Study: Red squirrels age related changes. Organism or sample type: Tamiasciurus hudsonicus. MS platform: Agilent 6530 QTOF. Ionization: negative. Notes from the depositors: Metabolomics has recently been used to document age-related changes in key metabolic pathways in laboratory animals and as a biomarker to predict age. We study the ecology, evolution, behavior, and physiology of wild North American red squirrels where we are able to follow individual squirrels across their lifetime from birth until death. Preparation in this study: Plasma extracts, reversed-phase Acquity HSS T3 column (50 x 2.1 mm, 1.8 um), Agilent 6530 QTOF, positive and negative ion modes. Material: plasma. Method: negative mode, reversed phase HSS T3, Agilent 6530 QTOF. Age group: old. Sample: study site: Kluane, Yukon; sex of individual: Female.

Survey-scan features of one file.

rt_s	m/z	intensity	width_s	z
1594	654.561	2.4e3	7	1
1594	664.589	1.5e3	5	1
1595	751.537	1.5e3	6	1
1596	834.623	3.0e3	7	1
1596	231.931	1.7e3	20	-
1596	164.919	1.5e3	11	-
1597	173.926	5.9e3	14	-
1597	640.590	3.0e3	5	1
1597	703.507	2.0e3	6	1
1597	888.572	1.5e3	68	-
1598	173.930	6.1e3	8	-
1598	993.652	4.1e3	7	1
1598	726.536	3.6e3	6	1
1598	915.634	3.5e3	8	1
1598	943.622	3.3e3	7	1
1598	983.621	2.1e3	8	1
1598	987.629	1.5e3	7	1
1598	847.646	7.7e3	7	1
1598	630.559	4.1e3	5	1
1598	679.508	1.4e3	13	-
1599	704.594	2.3e3	6	-
1599	115.954	1.5e3	38	-
1599	714.613	1.3e3	3	-
1600	800.572	2.7e3	7	1
1601	754.576	2.2e3	6	1
1602	971.663	4.3e3	6	1
1602	102.933	3.1e3	7	-
1603	680.576	3.1e3	7	1
1603	102.954	2.2e3	7	-
1603	832.641	1.4e3	11	-
1603	184.911	1.3e3	25	-
1603	768.565	3.9e3	7	1
1603	776.551	3.5e3	6	1
1603	777.551	2.1e3	6	1
1604	690.603	1.4e3	6	-
1605	164.923	1.9e3	15	-
1606	629.491	7.2e3	6	1
1606	639.522	1.5e3	6	1
1607	303.899	1.4e3	12	-
1608	928.625	2.2e3	12	1
1608	242.944	1.3e3	27	-
1609	289.919	1.8e3	28	-
1609	860.638	5.6e3	11	1
1609	102.954	2.4e3	9	-
1609	182.899	1.3e3	22	-
1610	738.534	7.7e3	8	1
1610	642.560	6.9e3	7	1
1610	102.934	3.1e3	9	-
1610	850.611	1.5e3	12	1
1610	652.589	3.6e3	7	1
1611	173.926	5.0e3	15	-
1611	780.591	1.9e3	7	1
1612	173.958	2.4e3	15	-
1612	138.894	1.5e3	30	-
1613	887.568	2.3e3	49	-
1613	303.898	1.5e3	44	-
1614	700.602	8.1e3	6	1
1614	679.508	1.5e3	7	1
1615	710.631	4.0e3	6	1
1615	794.572	2.0e3	5	-
1615	184.911	1.3e3	11	-
1617	756.591	4.4e3	7	1
1617	844.642	1.6e3	10	1
1618	164.923	1.8e3	16	-
1618	824.582	1.4e3	8	1
1621	259.871	1.4e3	13	-
1622	764.550	1.6e3	8	1
1622	284.877	1.5e3	23	-
1624	230.871	2.2e3	28	-
1624	782.370	1.5e3	8	-
1625	780.377	1.3e3	8	1
1626	665.537	6.8e3	7	1
1626	719.456	2.4e3	6	1
1628	102.943	2.9e3	8	-
1628	102.939	3.2e3	6	-
1629	485.283	1.7e3	33	1
1629	159.947	1.7e3	39	-
1630	903.632	1.5e3	9	-
1630	981.652	1.6e3	9	-
1631	835.648	2.4e3	9	1
1631	913.662	3.8e3	8	1
1631	164.920	1.8e3	7	-
1631	931.622	1.3e3	8	1
1632	173.929	5.0e3	53	-
1633	887.562	2.0e3	4	-
1636	164.924	1.7e3	4	-
1636	230.870	2.3e3	6	-
1637	183.856	1.5e3	14	-
1637	764.549	1.3e3	7	1
1642	814.588	3.0e3	7	-
1642	230.873	1.8e3	13	-
1642	226.978	1.3e3	25	-
1643	102.934	3.3e3	10	-
1643	718.612	1.6e3	9	-
1644	815.590	1.8e3	7	1
1646	102.941	3.2e3	4	-
1646	954.640	1.4e3	10	-
1646	886.655	3.3e3	9	-
1647	846.662	1.7e3	8	1
1647	887.619	2.3e3	5	-
1647	782.579	1.6e3	8	-
1648	698.631	5.5e3	7	1
1648	164.921	1.8e3	16	-
1649	691.604	2.1e3	7	1
1650	230.874	1.9e3	4	-
1652	230.871	2.3e3	13	-
1655	750.556	2.1e3	8	1
1659	164.925	1.9e3	7	-
1661	102.934	3.1e3	6	-
1662	164.921	1.9e3	16	-
1662	541.271	1.4e3	33	1
1662	242.943	1.3e3	54	-
1663	183.856	1.6e3	36	-
1663	249.843	1.5e3	40	-
1664	475.290	6.1e3	33	-
1665	861.547	1.4e3	22	-
1667	776.571	1.5e3	7	1
1667	692.620	8.2e3	7	1
1668	200.858	2.6e3	44	-
1669	284.878	1.6e3	50	-
1669	758.608	1.8e3	15	-
1669	259.872	1.3e3	26	-
1671	230.871	2.4e3	22	-
1672	102.942	3.0e3	10	-
1674	859.535	3.3e3	49	-
1676	159.947	1.6e3	34	-
1677	860.539	1.7e3	53	-
1677	985.636	1.5e3	10	1
1678	849.663	3.0e3	10	1
1678	207.923	1.7e3	34	-
1678	995.666	2.1e3	10	1
1678	917.652	2.0e3	9	1
1679	927.678	4.3e3	9	1
1679	101.024	2.9e3	5	1
1679	197.808	1.3e3	20	-
1680	218.956	1.4e3	48	-
1685	164.919	2.0e3	14	-
1691	660.592	1.8e3	6	1
1692	754.565	4.3e3	7	-
1692	668.620	1.4e3	8	-
1692	226.978	1.4e3	79	-
1693	658.592	3.5e3	7	1
1693	755.568	2.3e3	7	1
1694	102.934	3.3e3	4	-
1696	479.321	2.9e3	47	-
1696	102.954	2.6e3	4	-
1696	259.872	1.4e3	59	-
1701	712.647	5.6e3	8	1
1701	796.592	1.6e3	9	-
1701	199.850	1.3e3	75	-
1705	657.523	1.9e3	8	1
1708	780.584	1.4e3	7	-
1708	764.570	1.4e3	5	1
1709	249.843	1.3e3	76	-
1710	769.571	1.5e3	8	-
1715	770.539	1.3e3	56	-
1715	164.923	2.0e3	8	-
1717	835.535	3.7e3	54	-
1719	230.871	2.0e3	39	-
1720	284.878	1.6e3	60	-
1721	792.580	1.3e3	9	-
1722	836.540	2.0e3	50	-
1723	102.943	3.4e3	4	-
1724	102.934	3.2e3	8	-
1726	242.943	1.4e3	88	-
1726	102.954	2.9e3	8	-
1727	507.515	1.8e3	18	-
1729	132.869	1.6e3	115	-
1729	207.924	1.4e3	5	-
1730	164.923	2.0e3	6	-
1735	164.923	1.8e3	4	-
1741	115.954	1.4e3	50	-
1744	226.978	1.3e3	19	-
1745	284.876	1.4e3	10	-
1750	102.944	3.4e3	26	-
1750	138.894	1.4e3	40	-
1752	164.922	2.0e3	28	-
1754	672.606	1.7e3	9	1
1755	812.608	1.5e3	18	1
1755	768.579	1.9e3	10	1
1757	102.934	3.2e3	5	-
1758	102.954	2.6e3	5	-
1764	255.232	1.4e3	106	-
1774	778.588	2.2e3	10	1
1774	711.629	1.4e3	14	1
1777	164.924	2.0e3	8	-
1780	230.874	1.4e3	6	-
1787	102.943	3.0e3	11	-
1788	132.869	1.6e3	24	-
1795	146.927	1.8e3	3	-
1795	132.868	1.7e3	6	-
